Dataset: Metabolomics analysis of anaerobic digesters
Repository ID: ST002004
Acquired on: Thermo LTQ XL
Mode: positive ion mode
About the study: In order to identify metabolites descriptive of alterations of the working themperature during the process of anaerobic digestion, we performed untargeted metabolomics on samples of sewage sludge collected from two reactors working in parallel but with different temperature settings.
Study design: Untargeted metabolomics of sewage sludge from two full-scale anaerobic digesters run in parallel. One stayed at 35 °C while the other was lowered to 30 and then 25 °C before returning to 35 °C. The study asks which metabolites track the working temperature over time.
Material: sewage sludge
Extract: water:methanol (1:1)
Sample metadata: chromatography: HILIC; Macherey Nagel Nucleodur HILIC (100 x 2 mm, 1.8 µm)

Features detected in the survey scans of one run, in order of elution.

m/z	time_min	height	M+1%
64.015	0.08	3.4e5	-
165.113	0.08	1.0e4	-
60.044	0.12	3.6e5	-
59.060	0.16	3.6e5	-
88.075	0.17	3.1e5	-
64.015	0.17	9.7e3	-
60.044	0.19	3.7e5	-
60.044	0.23	4.2e5	-
59.060	0.23	3.8e5	-
325.073	0.23	1.7e4	-
268.097	0.25	1.3e4	-
326.064	0.25	1.2e4	-
59.060	0.30	4.1e5	-
64.015	0.33	3.3e5	-
88.075	0.33	3.0e5	-
104.992	0.34	1.2e4	-
60.044	0.36	3.3e5	-
114.091	0.36	1.4e4	-
336.311	0.39	2.5e4	-
365.154	0.39	1.1e4	-
59.060	0.41	2.7e5	-
358.241	0.41	8.0e4	23
260.933	0.41	5.4e4	-
351.139	0.41	1.9e4	-
277.960	0.41	1.8e4	-
269.103	0.41	1.3e4	-
389.095	0.41	8.1e3	-
268.103	0.42	2.2e5	7
316.194	0.42	1.1e5	16
604.496	0.44	2.7e4	41
618.475	0.44	8.8e3	-
79.991	0.44	8.3e3	-
590.480	0.45	2.5e4	55
424.363	0.45	2.1e4	23
576.464	0.45	1.4e4	-
59.060	0.47	2.8e5	-
634.507	0.47	8.0e4	35
648.523	0.47	2.6e4	39
262.930	0.47	9.3e3	-
618.512	0.47	8.7e3	-
88.075	0.48	2.1e5	-
620.491	0.48	6.0e4	31
606.475	0.48	1.9e4	27
468.389	0.50	2.1e4	29
294.210	0.50	1.1e4	-
310.241	0.51	1.2e4	-
536.436	0.55	1.1e5	42
429.372	0.55	4.6e4	20
512.415	0.55	3.0e4	-
427.378	0.55	2.8e4	36
473.317	0.55	2.0e4	30
391.284	0.55	1.6e4	-
663.456	0.55	8.0e3	-
385.346	0.56	1.8e4	-
296.225	0.56	1.1e4	-
270.279	0.58	6.1e4	19
270.243	0.58	2.5e4	-
346.222	0.58	1.2e4	-
414.285	0.58	9.5e3	-
313.249	0.58	8.9e3	-
333.300	0.59	1.8e5	15
264.159	0.59	1.5e5	11
372.274	0.59	4.5e4	14
568.427	0.59	3.7e4	52
349.135	0.59	2.4e4	-
361.331	0.59	2.1e4	-
399.250	0.59	2.0e4	-
556.441	0.59	1.9e4	-
147.080	0.59	1.9e4	-
267.172	0.59	1.9e4	-
378.357	0.59	1.6e4	-
336.201	0.59	9.6e3	-
554.550	0.61	4.9e4	36
391.342	0.61	4.0e4	25
552.534	0.61	2.4e4	41
393.286	0.61	2.3e4	-
394.207	0.61	2.2e4	-
338.342	0.61	1.5e4	-
422.384	0.61	1.4e4	-
480.425	0.61	1.3e4	-
242.143	0.61	1.0e4	-
322.186	0.61	1.0e4	-
305.159	0.61	1.0e4	-
277.128	0.61	1.0e4	-
377.180	0.61	1.0e4	-
104.992	0.61	9.3e3	-
355.282	0.61	8.4e3	-
350.326	0.62	1.3e5	16
540.534	0.62	1.1e5	27
568.565	0.62	8.6e4	34
526.518	0.62	7.7e4	35
308.170	0.62	5.3e4	10
364.342	0.62	5.3e4	21
566.549	0.62	4.5e4	36
512.503	0.62	4.3e4	25
151.096	0.62	3.9e4	-
538.518	0.62	3.7e4	23
291.144	0.62	3.4e4	-
347.315	0.62	2.6e4	-
520.508	0.62	2.0e4	35
305.268	0.62	1.2e4	-
580.565	0.62	1.1e4	-
323.258	0.62	9.5e3	-
480.245	0.62	9.4e3	-
227.128	0.62	8.3e3	-
295.227	0.62	8.0e3	-
64.015	0.64	3.6e5	-
59.060	0.64	2.7e5	-
432.238	0.64	2.5e5	21
415.211	0.64	2.1e5	22
336.311	0.64	1.4e5	24
319.284	0.64	9.4e4	17
408.368	0.64	5.8e4	33
466.409	0.64	3.5e4	31
249.206	0.64	2.0e4	-
524.451	0.64	1.8e4	-
609.592	0.64	1.7e4	-
371.255	0.64	1.6e4	-
275.175	0.64	1.1e4	-
287.241	0.64	1.0e4	-
357.311	0.65	1.6e5	16
394.352	0.65	7.4e4	26
308.279	0.65	3.0e4	-
568.529	0.65	2.5e4	44
473.264	0.65	2.3e4	-
228.232	0.65	2.3e4	-
291.253	0.65	2.2e4	-
474.248	0.65	2.1e4	-
291.216	0.65	1.7e4	-
583.548	0.65	1.7e4	-
536.503	0.65	1.5e4	-
233.174	0.65	1.5e4	-
369.170	0.65	1.4e4	-
354.265	0.65	1.4e4	-
321.225	0.65	9.1e3	-
780.744	0.65	8.7e3	-
315.232	0.65	8.1e3	-
380.337	0.67	1.6e5	17
570.545	0.67	1.5e5	46
584.560	0.67	1.4e5	34
556.529	0.67	1.2e5	22
445.233	0.67	7.6e4	32
363.310	0.67	7.1e4	20
425.136	0.67	5.9e4	30
377.326	0.67	4.2e4	37
582.544	0.67	2.4e4	-
598.576	0.67	2.1e4	51
596.560	0.67	1.7e4	34
319.263	0.67	1.7e4	-
554.513	0.67	1.7e4	-
268.227	0.67	1.5e4	-
401.266	0.67	1.3e4	-
459.351	0.67	1.3e4	-
209.153	0.67	1.2e4	-
314.093	0.67	1.2e4	-
281.102	0.67	1.2e4	-
308.243	0.67	1.2e4	-
267.123	0.67	1.1e4	-
120.966	0.67	1.1e4	-
368.265	0.67	1.1e4	-
453.167	0.67	1.0e4	-
215.083	0.67	1.0e4	-
183.078	0.67	1.0e4	-
235.154	0.67	9.5e3	-
582.494	0.67	8.2e3	-
228.196	0.68	5.8e4	-
542.514	0.68	3.5e4	-
352.305	0.68	3.0e4	-
424.327	0.68	2.6e4	-
366.285	0.68	2.0e4	-
317.247	0.68	1.8e4	-
295.208	0.68	1.1e4	-
253.162	0.68	1.1e4	-
105.069	0.68	1.0e4	-
79.990	0.68	1.0e4	-
278.117	0.68	9.3e3	-
300.290	0.68	9.2e3	-
460.268	0.68	9.1e3	-
510.435	0.70	2.4e4	-
482.368	0.70	2.4e4	32
335.279	0.70	1.8e4	-
221.174	0.70	1.5e4	-
279.216	0.70	1.3e4	-
384.202	0.70	1.0e4	-
349.295	0.70	9.9e3	-
322.222	0.70	8.9e3	-
391.284	0.70	8.4e3	-
243.170	0.71	7.5e4	-
568.478	0.71	1.4e4	-
541.413	0.71	9.2e3	-
358.222	0.71	9.1e3	-
269.193	0.71	9.0e3	-
428.337	0.71	8.6e3	-
207.159	0.73	1.0e5	11
244.227	0.73	6.7e4	14
438.378	0.73	5.3e4	29
452.394	0.73	3.6e4	-
656.495	0.73	2.0e4	52
295.120	0.73	1.7e4	-
81.044	0.73	8.3e3	-
